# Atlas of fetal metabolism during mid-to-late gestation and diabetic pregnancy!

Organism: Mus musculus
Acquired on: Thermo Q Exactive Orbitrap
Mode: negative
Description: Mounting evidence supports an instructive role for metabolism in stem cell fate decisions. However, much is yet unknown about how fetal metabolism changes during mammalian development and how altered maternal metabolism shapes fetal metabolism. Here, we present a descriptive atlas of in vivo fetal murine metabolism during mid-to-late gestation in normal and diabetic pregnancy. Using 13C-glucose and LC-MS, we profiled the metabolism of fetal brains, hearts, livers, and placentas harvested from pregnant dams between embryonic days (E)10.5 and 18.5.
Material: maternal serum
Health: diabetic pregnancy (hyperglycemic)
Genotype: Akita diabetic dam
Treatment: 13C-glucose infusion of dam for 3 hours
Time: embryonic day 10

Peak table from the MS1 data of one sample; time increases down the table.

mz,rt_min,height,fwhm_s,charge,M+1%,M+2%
176.0180,8.44,2.6e4,16,-,-,-
129.0126,8.44,2.5e4,16,-,-,-
185.0553,8.44,2.3e4,16,-,-,-
218.0293,8.44,2.3e4,22,-,-,-
209.0187,8.44,2.3e4,16,-,-,-
228.2036,8.44,2.2e4,45,-,-,-
87.0071,8.49,4.2e5,31,1,10,-
194.0283,8.49,2.8e5,31,-,-,-
197.0384,8.49,2.7e5,25,-,-,-
390.9795,8.49,2.3e5,25,1,18,-
165.0388,8.49,2.1e5,31,1,11,-
85.0279,8.49,1.8e5,31,1,11,-
255.0586,8.49,1.5e5,22,-,-,-
152.0450,8.49,1.5e5,31,-,-,-
404.0650,8.49,1.3e5,19,1,32,19
134.0345,8.49,1.3e5,28,-,-,-
212.0390,8.49,1.2e5,25,1,22,-
215.0491,8.49,1.2e5,25,-,-,-
407.0753,8.49,9.6e4,19,-,-,-
422.0760,8.49,8.8e4,19,1,30,-
427.0515,8.49,8.0e4,19,-,-,-
368.9832,8.49,7.8e4,19,-,-,-
400.0536,8.49,7.6e4,16,-,-,-
195.0318,8.49,7.6e4,38,-,-,-
425.1030,8.49,7.4e4,16,-,-,-
369.9808,8.49,7.3e4,19,-,-,-
581.0857,8.49,7.2e4,12,-,-,-
425.0861,8.49,6.6e4,19,-,-,-
386.0547,8.49,6.2e4,22,-,-,-
147.0083,8.49,6.1e4,19,-,-,-
146.0265,8.49,5.8e4,19,-,-,-
409.0412,8.49,5.8e4,19,-,-,-
389.0659,8.49,5.2e4,19,-,-,-
285.9882,8.49,4.6e4,22,-,-,-
196.0354,8.49,4.5e4,28,-,-,-
130.9970,8.49,4.0e4,31,-,-,-
312.0066,8.49,4.0e4,28,-,-,-
192.0127,8.49,4.0e4,16,-,-,-
147.0754,8.49,3.9e4,28,-,-,-
217.0145,8.49,3.7e4,28,-,-,-
147.0225,8.49,3.7e4,16,-,-,-
260.0222,8.49,3.6e4,12,-,-,-
293.9964,8.49,3.5e4,28,-,-,-
677.0378,8.49,2.9e4,13,-,-,-
208.0450,8.49,2.8e4,25,-,-,-
289.9941,8.49,2.7e4,22,-,-,-
277.0406,8.49,2.7e4,13,-,-,-
113.0138,8.49,1.8e4,22,-,-,-
111.0071,8.54,3.2e5,31,-,-,-
210.0271,8.54,2.7e5,13,-,-,-
372.9689,8.54,1.5e5,28,-,-,-
178.0334,8.54,6.1e4,19,-,-,-
83.0122,8.54,5.6e4,31,-,-,-
389.9834,8.54,5.4e4,28,-,-,-
191.0273,8.54,5.3e4,22,-,-,-
191.0095,8.54,4.9e4,29,-,-,-
468.9565,8.54,4.8e4,31,-,-,-
120.0108,8.54,4.4e4,25,-,-,-
371.9727,8.54,4.0e4,28,-,-,-
122.0231,8.54,3.5e4,38,-,-,-
370.9784,8.54,3.0e4,13,-,-,-
408.9900,8.54,2.3e4,16,-,-,-
450.9458,8.54,2.3e4,16,-,-,-
158.1252,8.54,1.7e4,28,-,-,-
527.0591,8.54,1.7e4,19,-,-,-
135.0282,8.60,1.6e5,38,1,10,-
150.0382,8.60,1.4e5,37,1,20,-
175.0232,8.60,1.2e5,22,-,-,-
207.0132,8.60,1.1e5,41,-,-,-
316.0332,8.60,1.1e5,22,-,-,-
428.9667,8.60,9.4e4,54,-,-,-
253.0488,8.60,8.2e4,16,-,-,-
152.9789,8.60,7.7e4,22,-,-,-
174.0503,8.60,7.5e4,16,-,-,-
258.0373,8.60,7.4e4,16,-,-,-
191.0460,8.60,7.0e4,19,-,-,-
545.1733,8.60,5.9e4,22,-,-,-
213.0002,8.60,5.4e4,22,-,-,-
563.1838,8.60,5.3e4,22,-,-,-
168.0485,8.60,4.3e4,86,-,-,-
521.0549,8.60,4.1e4,25,-,-,-
293.0113,8.60,3.7e4,22,-,-,-
129.0335,8.60,3.6e4,28,-,-,-
171.0397,8.60,3.0e4,16,-,-,-
209.0628,8.60,3.0e4,22,-,-,-
379.0268,8.60,2.9e4,13,-,-,-
192.9714,8.60,2.8e4,13,-,-,-
343.0443,8.60,2.8e4,25,-,-,-
176.0268,8.60,2.7e4,13,-,-,-
90.0172,8.60,2.7e4,35,-,-,-
117.0541,8.60,2.5e4,76,-,-,-
184.0712,8.60,2.4e4,25,-,-,-
619.9892,8.60,2.2e4,13,-,-,-
149.0535,8.60,2.1e4,16,-,-,-
161.0074,8.60,1.8e4,19,-,-,-
200.0017,8.60,1.6e4,16,-,-,-
185.0747,8.65,2.6e5,25,-,-,-
382.9939,8.65,1.1e5,25,-,-,-
364.9832,8.65,1.1e5,25,-,-,-
298.0224,8.65,1.1e5,35,-,-,-
260.9918,8.65,9.9e4,16,-,-,-
168.9892,8.65,8.8e4,16,-,-,-
352.1443,8.65,8.6e4,28,-,-,-
375.1295,8.65,7.5e4,19,-,-,-
73.0279,8.65,7.3e4,60,-,-,-
198.9528,8.65,5.9e4,32,-,-,-
467.9557,8.65,5.5e4,22,-,-,-
251.0025,8.65,4.5e4,13,-,-,-
229.0921,8.65,4.4e4,25,-,-,-
328.9796,8.65,4.3e4,13,-,-,-
144.9739,8.65,4.0e4,63,-,-,-
335.1371,8.65,3.9e4,25,-,-,-
129.9915,8.65,3.6e4,13,-,-,-
94.9890,8.65,3.2e4,82,-,-,-
357.1025,8.65,3.0e4,25,-,-,-
667.2059,8.65,3.0e4,19,-,-,-
123.0468,8.65,2.7e4,32,-,-,-
442.9600,8.65,2.2e4,13,-,-,-
683.1838,8.65,1.8e4,13,-,-,-
182.9759,8.65,1.7e4,28,-,-,-
100.9840,8.71,3.0e5,89,-,-,-
172.9564,8.71,1.3e5,22,-,-,-
429.9672,8.71,1.1e5,66,-,-,-
103.0292,8.71,1.1e5,13,-,-,-
103.9973,8.71,8.7e4,85,-,-,-
122.9659,8.71,7.8e4,16,-,-,-
167.0561,8.71,4.7e4,92,-,-,-
258.9198,8.71,4.6e4,16,-,-,-
145.0050,8.71,4.2e4,16,-,-,-
144.9957,8.71,4.2e4,19,-,-,-
310.9987,8.71,3.7e4,32,-,-,-
188.9379,8.71,3.4e4,13,-,-,-
206.0453,8.71,3.4e4,16,-,-,-
223.0444,8.71,3.1e4,16,-,-,-
336.8970,8.71,3.0e4,13,-,-,-
166.9558,8.71,2.8e4,13,-,-,-
665.0693,8.71,2.7e4,13,-,-,-
315.0995,8.71,2.4e4,13,-,-,-
391.0018,8.71,2.3e4,13,-,-,-
313.1107,8.71,2.2e4,13,-,-,-
328.9240,8.71,2.1e4,13,-,-,-
298.9122,8.71,1.8e4,13,-,-,-
398.1285,8.76,2.4e5,16,1,15,-
307.1499,8.76,2.0e5,20,1,31,-
313.1700,8.76,1.4e5,20,-,-,-
113.0227,8.76,1.3e5,23,-,-,-
131.0333,8.76,1.2e5,23,-,-,-
145.0307,8.76,1.0e5,19,-,-,-
144.9661,8.76,1.0e5,19,-,-,-
145.0063,8.76,7.8e4,16,-,-,-
184.9664,8.76,6.1e4,25,-,-,-
259.0119,8.76,5.4e4,26,-,-,-
239.0329,8.76,5.3e4,16,-,-,-
399.0218,8.76,4.7e4,38,-,-,-
310.1599,8.76,3.8e4,16,-,-,-
375.0248,8.76,3.2e4,13,-,-,-
276.9305,8.76,3.0e4,16,-,-,-
250.0354,8.76,2.7e4,16,-,-,-
460.1512,8.76,2.5e4,16,-,-,-
355.0055,8.76,1.7e4,13,-,-,-
649.0921,8.76,1.7e4,13,-,-,-
148.0226,8.81,4.4e5,16,1,11,-
103.0295,8.81,2.9e5,13,-,-,-
196.0439,8.81,9.3e4,23,-,-,-
104.0328,8.81,7.6e4,19,-,-,-
347.0382,8.81,5.2e4,13,-,-,-
339.0553,8.81,3.6e4,16,-,-,-
265.0319,8.81,2.0e4,16,-,-,-
193.0338,8.86,4.9e5,23,-,-,-
305.0978,8.86,1.5e5,16,-,-,-
427.0050,8.86,1.4e5,45,-,-,-
194.0372,8.86,1.4e5,19,-,-,-
431.0155,8.86,1.4e5,13,-,-,-
237.9875,8.86,1.3e5,10,-,-,-
195.0405,8.86,9.9e4,23,-,-,-
359.0482,8.86,9.7e4,10,-,-,-
210.0064,8.86,9.4e4,16,-,-,-
451.1239,8.86,8.7e4,13,-,-,-
199.0540,8.86,8.2e4,23,-,-,-
274.1399,8.86,8.2e4,13,-,-,-
525.9393,8.86,6.9e4,42,-,-,-
145.0203,8.86,3.5e4,13,-,-,-
197.0474,8.86,3.0e4,16,-,-,-
143.0696,8.86,3.0e4,86,-,-,-
335.0463,8.86,2.7e4,13,-,-,-
166.0166,8.86,2.5e4,16,-,-,-
242.9899,8.92,5.3e5,13,-,-,-
96.9421,8.92,2.2e5,26,-,-,-
307.0059,8.92,2.2e5,16,-,-,-
288.9955,8.92,1.9e5,16,-,-,-
221.0587,8.92,1.3e5,16,-,-,-
308.0562,8.92,1.2e5,42,-,-,-
291.0109,8.92,9.4e4,16,-,-,-
352.8886,8.92,9.2e4,32,-,-,-
524.9814,8.92,8.4e4,39,-,-,-
403.0739,8.92,7.7e4,29,-,-,-
623.9162,8.92,5.4e4,39,-,-,-
622.9579,8.92,3.7e4,29,-,-,-
101.0334,8.92,3.0e4,16,-,-,-
131.0697,8.92,1.9e4,51,-,-,-
103.0020,8.97,4.0e5,19,1,9,-
96.9566,8.97,3.5e5,13,-,-,-
194.9736,8.97,2.4e5,13,-,-,-
136.0222,8.97,2.2e5,9,-,-,-
195.0165,8.97,2.0e5,20,-,-,-
432.8544,8.97,1.7e5,23,-,-,-
182.9878,8.97,1.3e5,95,-,-,-
96.9622,8.97,1.0e5,16,-,-,-
96.9548,8.97,9.8e4,13,-,-,-
96.9808,8.97,9.2e4,16,-,-,-
632.7792,8.97,8.5e4,23,-,-,-
178.9386,8.97,7.7e4,13,-,-,-
194.9189,8.97,7.0e4,13,-,-,-
504.0088,8.97,6.4e4,29,-,-,-
428.8542,8.97,6.0e4,26,-,-,-
196.8933,8.97,5.8e4,23,-,-,-
176.9594,8.97,5.6e4,13,-,-,-
333.0579,8.97,5.5e4,16,-,-,-
194.9084,8.97,5.5e4,16,-,-,-
194.9954,8.97,5.0e4,26,-,-,-
730.7557,8.97,4.7e4,16,-,-,-
458.8508,8.97,4.6e4,29,-,-,-
720.9350,8.97,3.6e4,26,-,-,-
171.1012,8.97,3.5e4,86,-,-,-
135.9434,8.97,3.5e4,32,-,-,-
182.9792,8.97,3.1e4,42,-,-,-
585.0106,8.97,2.8e4,16,-,-,-
205.1583,8.97,2.6e4,79,-,-,-
139.0054,8.97,2.6e4,35,-,-,-
151.0383,8.97,2.0e4,23,-,-,-
241.2160,8.97,1.9e4,58,-,-,-
114.9564,8.97,1.8e4,70,-,-,-
220.8823,9.03,4.6e5,16,-,-,-
510.8583,9.03,3.7e5,23,-,-,-
318.8591,9.03,3.4e5,16,-,-,-
122.9052,9.03,3.2e5,16,-,-,-
238.8930,9.03,3.0e5,20,-,-,-
586.8512,9.03,2.9e5,13,-,-,-
608.8352,9.03,1.9e5,20,-,-,-
158.9237,9.03,1.9e5,20,-,-,-
336.8693,9.03,1.8e5,16,-,-,-
416.8356,9.03,1.7e5,13,-,-,-
300.8488,9.03,1.7e5,13,-,-,-
118.9499,9.03,1.5e5,42,-,-,-
398.8250,9.03,1.4e5,13,-,-,-
496.8608,9.03,1.2e5,13,-,-,-
706.8112,9.03,1.2e5,13,-,-,-
684.8280,9.03,9.6e4,13,-,-,-
401.0675,9.03,9.4e4,16,-,-,-
392.9027,9.03,9.3e4,16,-,-,-
182.9550,9.03,9.0e4,61,-,-,-
182.9711,9.03,9.0e4,76,-,-,-
496.8018,9.03,8.7e4,13,-,-,-
277.0320,9.03,8.6e4,29,-,-,-
398.8842,9.03,8.5e4,13,-,-,-
510.8420,9.03,7.3e4,19,1,30,-
356.9672,9.03,7.0e4,19,-,-,-
202.8716,9.03,6.6e4,16,-,-,-
434.8460,9.03,6.5e4,13,-,-,-
601.9852,9.03,6.3e4,23,-,-,-
804.7850,9.03,6.3e4,16,-,-,-
652.7525,9.03,5.2e4,13,-,-,-
80.9636,9.03,4.4e4,35,-,-,-
624.8016,9.03,3.9e4,16,-,-,-
728.7907,9.03,3.8e4,16,-,-,-
224.0815,9.03,2.9e4,82,-,-,-
163.0290,9.03,2.5e4,19,-,-,-
826.7613,9.03,2.5e4,16,-,-,-
96.9932,9.08,4.3e5,16,-,-,-
96.9587,9.08,4.0e5,13,-,-,-
96.9713,9.08,2.0e5,22,-,-,-
96.9756,9.08,1.3e5,41,-,-,-
183.0289,9.08,1.3e5,26,-,-,-
534.8018,9.08,1.1e5,26,-,-,-
258.9906,9.08,1.1e5,22,-,-,-
412.8678,9.08,8.8e4,26,-,-,-
133.0271,9.08,6.5e4,19,-,-,-
328.9730,9.08,4.4e4,19,-,-,-
265.0414,9.08,3.7e4,22,-,-,-
802.9334,9.08,3.1e4,19,-,-,-
474.8102,9.08,3.1e4,23,-,-,-
750.7293,9.08,3.0e4,13,-,-,-
436.8252,9.08,2.5e4,16,-,-,-
95.0035,9.08,2.3e4,48,-,-,-
538.8163,9.08,2.2e4,19,-,-,-
314.9040,9.14,4.9e5,35,-,-,-
133.0289,9.14,4.5e5,16,1,18,9
133.0529,9.14,4.4e5,16,-,-,-
261.0063,9.14,3.7e5,32,1,10,-
133.0073,9.14,2.8e5,19,1,18,17
510.9922,9.14,2.7e5,29,1,13,-
96.9777,9.14,2.6e5,23,-,-,-
132.9732,9.14,2.1e5,22,-,-,-
238.9757,9.14,1.8e5,13,-,-,-
172.0236,9.14,1.4e5,19,-,-,-
182.9952,9.14,1.3e5,23,-,-,-
133.0012,9.14,1.1e5,13,-,-,-
133.0232,9.14,1.1e5,16,-,-,-
259.0213,9.14,9.8e4,29,-,-,-
704.9572,9.14,9.5e4,29,1,27,-
163.0233,9.14,9.4e4,48,-,-,-
236.9013,9.14,9.2e4,32,-,-,-
134.0569,9.14,8.2e4,19,-,-,-
146.0443,9.14,7.3e4,16,-,-,-
358.9826,9.14,6.5e4,19,-,-,-
532.8395,9.14,5.6e4,29,-,-,-
274.9378,9.14,5.5e4,13,-,-,-
237.9792,9.14,4.5e4,13,-,-,-
185.0268,9.14,4.0e4,73,-,-,-
137.0247,9.14,3.7e4,61,-,-,-
177.0025,9.14,3.2e4,29,-,-,-
115.0149,9.14,3.1e4,13,-,-,-
628.9280,9.14,3.1e4,19,-,-,-
273.9781,9.14,2.8e4,16,-,-,-
255.9116,9.14,2.8e4,29,-,-,-
71.0123,9.19,2.1e5,19,-,-,-
606.9806,9.19,1.9e5,32,1,25,13
230.9956,9.19,1.5e5,22,-,-,-
295.0037,9.19,1.1e5,22,-,-,-
603.9625,9.19,1.0e5,16,-,-,-
183.0263,9.19,9.9e4,45,-,-,-
118.0120,9.19,9.4e4,19,-,-,-
530.9515,9.19,8.4e4,29,-,-,-
434.8621,9.19,6.6e4,19,-,-,-
413.0147,9.19,6.2e4,35,-,-,-
105.0176,9.19,5.2e4,35,-,-,-
190.0057,9.19,5.0e4,13,-,-,-
72.9915,9.19,4.5e4,22,-,-,-
330.8779,9.19,4.5e4,32,-,-,-
146.0231,9.19,4.3e4,42,-,-,-
374.9458,9.19,3.8e4,16,-,-,-
136.0396,9.19,3.1e4,13,-,-,-
189.9634,9.19,3.0e4,13,-,-,-
378.8849,9.19,2.7e4,32,-,-,-
570.9599,9.19,2.6e4,25,-,-,-
132.9969,9.24,3.9e5,19,-,-,-
216.9270,9.24,3.2e5,39,-,-,-
132.9712,9.24,3.2e5,16,-,-,-
133.0551,9.24,7.1e4,16,-,-,-
133.9740,9.24,6.3e4,13,-,-,-
252.9718,9.24,5.2e4,13,-,-,-
272.9462,9.24,4.8e4,16,-,-,-
726.9396,9.24,4.6e4,16,-,-,-
182.9735,9.24,3.7e4,22,-,-,-
308.9670,9.24,3.5e4,16,-,-,-
823.0653,9.24,2.9e4,16,-,-,-
433.9769,9.24,2.4e4,16,-,-,-
213.0769,9.24,2.2e4,73,-,-,-
348.9968,9.24,2.1e4,19,-,-,-
129.9986,9.24,2.1e4,48,-,-,-
630.9521,9.24,2.1e4,32,-,-,-
269.2475,9.24,1.7e4,22,-,-,-
509.0034,9.29,2.1e5,26,1,27,-
628.9627,9.29,7.9e4,22,-,-,-
198.9163,9.29,7.4e4,39,-,-,-
336.8858,9.29,6.2e4,19,-,-,-
236.9867,9.29,4.8e4,19,-,-,-
314.8787,9.29,4.3e4,16,-,-,-
532.9743,9.29,3.8e4,19,-,-,-
276.9696,9.29,3.0e4,19,-,-,-
553.0951,9.29,2.2e4,22,-,-,-
246.9604,9.29,1.6e4,25,-,-,-
174.9453,9.35,3.3e5,45,-,-,-
182.9907,9.35,1.3e5,48,-,-,-
346.9915,9.35,1.2e5,22,-,-,-
530.9855,9.35,1.1e5,19,1,20,-
136.9604,9.35,6.9e4,42,-,-,-
405.1260,9.35,6.2e4,13,-,-,-
96.9939,9.35,5.3e4,16,-,-,-
252.9231,9.35,4.9e4,13,-,-,-
304.9901,9.35,4.3e4,13,-,-,-
94.9914,9.35,3.8e4,22,-,-,-
180.9505,9.35,3.8e4,39,-,-,-
313.1111,9.35,3.5e4,32,-,-,-
238.9092,9.35,3.5e4,13,-,-,-
232.9010,9.35,3.4e4,35,-,-,-
358.8850,9.35,3.0e4,13,-,-,-
220.8984,9.35,2.7e4,16,-,-,-
182.9270,9.35,2.2e4,16,-,-,-
307.1499,9.40,3.5e5,16,-,-,-
261.0716,9.40,2.7e5,16,-,-,-
313.1699,9.40,2.4e5,16,-,-,-
433.0088,9.40,1.6e5,19,-,-,-
335.1560,9.40,1.6e5,16,1,36,-
161.0075,9.40,1.5e5,16,-,-,-
359.0482,9.40,1.3e5,13,-,-,-
308.1534,9.40,1.2e5,16,-,-,-
335.0334,9.40,1.2e5,16,-,-,-
432.9748,9.40,1.2e5,29,-,-,-
341.1754,9.40,1.1e5,16,-,-,-
258.9769,9.40,1.1e5,13,-,-,-
309.1567,9.40,8.4e4,16,-,-,-
293.1341,9.40,8.2e4,22,1,30,-
314.0175,9.40,6.5e4,19,-,-,-
310.1600,9.40,6.2e4,16,-,-,-
299.1545,9.40,6.2e4,22,-,-,-
138.0383,9.40,5.4e4,13,-,-,-
158.9423,9.40,4.9e4,13,-,-,-
627.1109,9.40,4.0e4,10,-,-,-
164.0174,9.40,3.7e4,13,-,-,-
